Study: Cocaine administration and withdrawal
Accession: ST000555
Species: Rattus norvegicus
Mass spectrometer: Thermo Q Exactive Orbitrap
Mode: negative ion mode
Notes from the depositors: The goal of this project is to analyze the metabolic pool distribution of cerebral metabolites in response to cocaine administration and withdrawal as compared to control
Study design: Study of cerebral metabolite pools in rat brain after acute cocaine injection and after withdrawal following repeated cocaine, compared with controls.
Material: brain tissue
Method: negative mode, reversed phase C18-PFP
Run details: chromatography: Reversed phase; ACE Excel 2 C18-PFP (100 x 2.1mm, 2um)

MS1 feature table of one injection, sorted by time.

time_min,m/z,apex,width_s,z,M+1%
6.26,325.8,5.8e3,3,-,-
6.26,378.0,5.1e3,3,-,-
6.26,358.9,4.9e3,3,-,-
6.27,440.6,3.3e4,4,-,-
6.27,356.7,2.9e4,5,-,-
6.27,334.7,2.8e4,5,-,-
6.27,484.7,2.2e4,4,1,17
6.27,272.8,1.8e4,5,-,-
6.27,101.0,1.4e4,12,-,-
6.27,612.8,1.1e4,4,1,19
6.27,370.8,1.1e4,4,-,-
6.27,189.0,9.3e3,6,-,-
6.27,389.8,7.5e3,3,-,-
6.27,206.6,7.0e3,8,-,-
6.27,418.5,5.8e3,2,-,-
6.27,264.9,5.6e3,4,-,-
6.27,520.7,5.5e3,8,-,-
6.27,484.0,4.9e3,7,-,-
6.28,228.9,1.4e4,7,-,-
6.28,378.8,1.0e4,5,-,-
6.28,348.2,9.3e3,5,-,-
6.28,312.8,5.5e3,4,-,-
6.28,206.9,5.4e3,7,-,-
6.28,431.9,5.1e3,3,-,-
6.29,185.0,1.4e4,9,-,-
6.29,370.6,9.2e3,4,-,-
6.29,439.9,8.3e3,5,-,-
6.29,356.0,7.0e3,9,-,-
6.29,431.6,5.0e3,6,-,-
6.29,144.9,1.8e4,8,-,-
6.29,367.8,5.4e3,5,-,-
6.29,416.9,5.3e3,6,-,-
6.29,334.1,4.9e3,5,-,-
6.30,436.9,7.3e3,6,1,36
6.32,456.7,4.9e3,8,-,-
6.33,250.3,6.8e3,2,-,-
6.33,350.8,5.0e3,5,-,-
6.34,266.9,5.7e3,6,-,-
6.35,244.9,5.4e3,6,-,-
6.37,179.0,5.1e3,10,1,18
